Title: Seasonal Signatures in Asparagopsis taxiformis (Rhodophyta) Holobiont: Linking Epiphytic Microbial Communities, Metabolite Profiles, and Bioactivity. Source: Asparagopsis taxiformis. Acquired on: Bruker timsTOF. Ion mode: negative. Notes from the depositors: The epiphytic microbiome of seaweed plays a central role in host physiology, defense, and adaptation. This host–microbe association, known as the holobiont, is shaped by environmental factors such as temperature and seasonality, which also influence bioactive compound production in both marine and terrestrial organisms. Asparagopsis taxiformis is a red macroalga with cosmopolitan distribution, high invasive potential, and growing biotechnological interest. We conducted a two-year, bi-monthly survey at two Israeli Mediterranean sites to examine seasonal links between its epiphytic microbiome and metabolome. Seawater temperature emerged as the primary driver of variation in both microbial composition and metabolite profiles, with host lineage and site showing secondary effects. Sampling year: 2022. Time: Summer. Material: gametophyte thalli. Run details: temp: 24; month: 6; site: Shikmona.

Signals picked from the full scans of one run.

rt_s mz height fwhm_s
442 734.5571 3.1e3 14
442 239.1653 2.6e3 11
442 648.6540 2.5e3 11
442 868.4550 2.3e3 6
442 559.7294 1.4e3 9
442 416.7629 1.2e3 10
443 421.1360 3.2e3 11
443 219.1392 3.2e3 9
443 297.1711 3.0e3 6
443 251.1291 2.3e3 5
443 572.7189 2.0e3 5
443 736.5591 2.0e3 9
443 222.1500 1.9e3 5
444 578.7129 6.3e3 8
444 574.7172 6.0e3 8
444 461.1731 4.2e3 9
444 459.1747 4.1e3 9
444 539.1012 3.4e3 17
444 543.0984 2.9e3 22
444 237.1497 2.8e3 8
444 646.6193 2.8e3 12
444 648.6178 2.6e3 8
444 443.1070 2.4e3 8
444 580.7126 2.3e3 6
444 650.6183 1.9e3 10
444 738.5640 1.9e3 8
444 542.1025 1.7e3 19
444 658.6400 1.3e3 13
444 458.7547 1.2e3 7
444 217.8362 1.2e3 10
445 180.0792 5.2e3 5
445 485.1566 4.6e3 8
445 261.1863 3.6e3 5
445 463.1746 3.5e3 8
445 421.2028 3.2e3 8
445 397.2029 3.0e3 7
445 461.1949 2.5e3 5
445 441.1082 2.5e3 7
445 397.1586 2.5e3 7
445 331.2281 1.9e3 10
